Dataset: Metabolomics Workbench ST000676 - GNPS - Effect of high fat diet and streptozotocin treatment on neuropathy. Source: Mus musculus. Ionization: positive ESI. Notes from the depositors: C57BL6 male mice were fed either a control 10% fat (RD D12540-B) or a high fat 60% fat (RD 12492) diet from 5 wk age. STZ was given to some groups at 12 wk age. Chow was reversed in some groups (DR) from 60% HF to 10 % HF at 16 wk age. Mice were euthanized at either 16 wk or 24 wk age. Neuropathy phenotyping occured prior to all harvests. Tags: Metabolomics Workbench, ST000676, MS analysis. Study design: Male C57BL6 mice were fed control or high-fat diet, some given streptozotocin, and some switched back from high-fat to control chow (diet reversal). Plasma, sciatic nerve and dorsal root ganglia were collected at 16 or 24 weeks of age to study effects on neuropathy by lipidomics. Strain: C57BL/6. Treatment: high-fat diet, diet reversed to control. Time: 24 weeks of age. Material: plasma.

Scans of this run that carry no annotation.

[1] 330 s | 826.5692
mz	relative abundance
184.0725	134
621.4974	68
643.4697	948
767.4633	1000
808.5837	530

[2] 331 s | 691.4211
mz	relative abundance
184.0730	1000
185.0755	331
186.0766	124
301.1411	297
413.2666	865
673.5600	44
691.4111	478

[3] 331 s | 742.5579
mz	relative abundance
149.0219	152
184.0724	207
205.0848	170
279.1583	846
352.3596	86
429.3726	1000
447.3839	131
464.4091	98

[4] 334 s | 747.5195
mz	relative abundance
184.0725	181
301.1394	1000
469.3644	508
575.4989	108
689.5651	757
741.5620	43
747.5190	352

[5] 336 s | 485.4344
mz	relative abundance
59.0624	335
394.3015	15
467.3532	55
485.4347	1000

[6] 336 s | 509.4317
mz	relative abundance
59.0616	333
119.0272	32
149.0282	36
151.0735	51
165.0837	29
191.1031	35
205.1181	43
261.1865	19
265.1682	24
301.1479	36
307.2371	16
391.3042	18
409.3196	18
409.3401	48
451.3555	43
451.3794	142
451.4038	25
509.4340	1000

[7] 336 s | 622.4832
mz	relative abundance
104.1042	20
184.0706	80
223.0495	7
280.1305	10
284.1079	8
327.0033	16
327.0676	5
327.0893	8
348.2547	22
349.2652	14
366.2615	24
367.2607	19
453.1350	14
454.1100	6
454.1310	6
509.1762	17
509.1955	15
510.1685	10
510.1881	42
510.2180	7
566.2518	45
587.4836	11
587.5417	11
604.4594	40
604.4838	28
605.4843	40
605.5098	91
605.5897	7
605.6313	15
622.4859	1000

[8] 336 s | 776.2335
mz	relative abundance
146.9806	26
184.0736	160
223.0637	36
266.9989	28
281.0523	98
297.0863	52
341.0220	78
355.0708	222
371.1020	262
429.0892	105
445.1264	148
503.1069	71
519.1383	45
571.4756	60
593.4539	620
616.1945	33
717.4500	523
725.5755	35
725.5970	36
730.5410	543
731.5474	125
741.1846	77
741.2205	59
774.0349	30
776.2386	1000

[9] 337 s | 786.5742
mz	relative abundance
184.0757	31
263.2404	16
311.2572	22
313.2733	125
337.2744	112
339.2917	42
513.3135	22
575.5034	317
593.5161	47
645.4780	31
645.5065	24
727.4663	14
728.5200	13
728.5866	14
786.5777	1000

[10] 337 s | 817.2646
mz	relative abundance
59.0627	50
179.1048	163
184.0714	293
219.1732	307
470.2310	103
536.3376	91
644.4653	72
645.4792	58
688.3701	44
730.5376	1000
800.5070	120
800.5471	149
804.5387	85
804.5610	61
805.5170	41
805.5623	285
806.5586	235
807.5554	68
807.5853	107
817.2548	440

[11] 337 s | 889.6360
mz	relative abundance
184.0721	35
759.5726	509
802.5925	25
804.5363	42
804.5632	34
806.5786	41
807.5194	24
826.5261	30
830.5638	22
831.5832	321
871.6274	183
889.6317	1000

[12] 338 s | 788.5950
mz	relative abundance
184.0722	125
730.5422	1000
788.5921	447

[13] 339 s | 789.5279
mz	relative abundance
184.0717	120
730.5433	91
731.5427	1000
752.5277	59

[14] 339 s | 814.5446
mz	relative abundance
184.0724	113
625.5222	69
756.5581	1000
802.5410	106

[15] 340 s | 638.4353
mz	relative abundance
88.1122	147
453.1240	62
509.1853	207
565.2475	101
621.3094	1000
638.4326	792

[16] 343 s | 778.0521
mz	relative abundance
146.9809	88
184.0730	57
573.4869	198
595.4720	746
719.4636	1000
756.5591	46
757.5577	75

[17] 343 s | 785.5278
mz	relative abundance
184.0733	111
219.1739	1000
220.1771	440
310.3100	173
756.5466	47
768.5577	172

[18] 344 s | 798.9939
mz	relative abundance
125.0015	162
149.0155	283
184.0752	1000
185.0696	105
219.1779	114
279.1562	97
391.2800	669
391.3085	96
496.3284	86
496.3541	65
496.3677	129
619.4900	48
740.5599	79
778.5441	162

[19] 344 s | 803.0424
mz	relative abundance
219.1743	1000
220.1778	614
221.1808	80
785.5339	161
786.5373	137

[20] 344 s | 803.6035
mz	relative abundance
219.1740	1000
220.1774	883
221.1806	314
620.4755	103
730.4723	80
744.4677	130
786.5356	490

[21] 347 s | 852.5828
mz	relative abundance
647.5058	65
669.4869	844
793.4808	1000
794.5601	60
849.8341	47

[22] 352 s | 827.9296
mz	relative abundance
184.0719	286
623.5047	58
645.4856	908
769.4800	1000
806.5706	386
807.5748	426
808.5801	105
809.5903	253

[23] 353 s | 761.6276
mz	relative abundance
184.0727	235
703.5782	1000

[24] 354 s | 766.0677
mz	relative abundance
184.0718	297
542.4915	104
583.4721	72
625.5220	40
645.4905	107
666.4812	182
703.5756	867
704.5854	63
707.4647	80
725.5613	1000
726.5646	176
727.5651	52
766.0614	171

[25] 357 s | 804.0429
mz	relative abundance
146.9805	62
184.0727	270
599.5073	136
621.4881	767
745.4807	1000
778.5381	68
779.5404	52
782.5740	118
783.5801	179
784.5803	81
801.9933	46
804.0505	63

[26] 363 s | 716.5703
mz	relative abundance
184.0728	151
264.2684	81
282.2787	19
506.4907	33
518.4931	139
536.5063	155
698.5566	479
716.5648	1000

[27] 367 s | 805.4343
mz	relative abundance
184.0728	1000
622.4926	69
746.4809	48
782.5731	111

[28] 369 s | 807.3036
mz	relative abundance
86.0974	44
124.9997	96
184.0726	1000
184.9616	44
185.0750	260
805.0043	168

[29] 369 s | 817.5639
mz	relative abundance
184.0731	189
645.4885	150
759.5751	47
769.4828	178
806.5745	1000
807.5787	175
808.5832	56
809.5863	55

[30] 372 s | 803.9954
mz	relative abundance
184.0726	461
185.0755	42
599.5057	70
621.4868	908
745.4825	1000
758.5721	472
782.5745	604
783.5754	743
784.5804	282

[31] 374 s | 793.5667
mz	relative abundance
184.0731	566
185.0761	56
604.5394	97
621.4902	124
624.5071	94
745.4703	112
758.5743	53
782.5722	1000
783.5773	130
785.5795	48

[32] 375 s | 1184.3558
mz	relative abundance
184.0742	61
621.4863	40
745.4677	70
745.4931	55
780.5630	43
782.5702	571
783.5760	79
804.5486	1000
805.5724	122
828.5620	61
1184.3617	99

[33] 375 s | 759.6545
mz	relative abundance
86.0968	48
124.9991	109
184.0721	1000
184.8565	83
185.0736	657
496.3419	46
497.3458	62
757.1584	256

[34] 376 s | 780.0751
mz	relative abundance
184.0725	436
185.0763	52
575.5092	79
597.4884	340
721.4808	484
758.5682	660
759.5774	1000
760.5773	442

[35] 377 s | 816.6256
mz	relative abundance
184.0723	128
758.5738	1000
816.6212	247

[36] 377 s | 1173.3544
mz	relative abundance
184.0730	138
647.5038	41
721.4838	65
758.5764	729
759.5724	155
780.5544	1000
781.5644	224
782.5698	325
783.5787	164
784.5980	75
804.5521	197
805.5613	201
806.5740	113
808.5852	337
830.5695	490
1173.3479	447

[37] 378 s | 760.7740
mz	relative abundance
124.9994	77
184.0722	1000
185.0748	590
186.0768	366
758.1544	152

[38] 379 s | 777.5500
mz	relative abundance
184.0752	19
443.2564	11
478.2685	6
478.3289	100
490.2931	12
502.3324	132
509.2912	9
575.5063	36
623.5022	9
636.5087	5
637.4208	8
649.4233	32
737.4443	16
737.4694	15
758.5451	8
758.5717	12
759.5980	17
759.6255	16
761.4354	6
770.5533	7
770.5693	6
777.5491	1000

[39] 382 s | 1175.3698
mz	relative abundance
184.0717	154
758.5728	505
759.5773	133
760.5862	50
780.5574	173
781.5571	153
782.5684	222
784.5851	1000
785.5894	345
786.5930	101
806.5698	358
807.5701	360
808.5909	540
809.5873	44
1175.3621	334

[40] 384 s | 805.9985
mz	relative abundance
184.0729	738
601.5209	79
623.5030	365
747.4969	448
747.5715	85
784.5908	769
785.5939	1000
786.5964	366
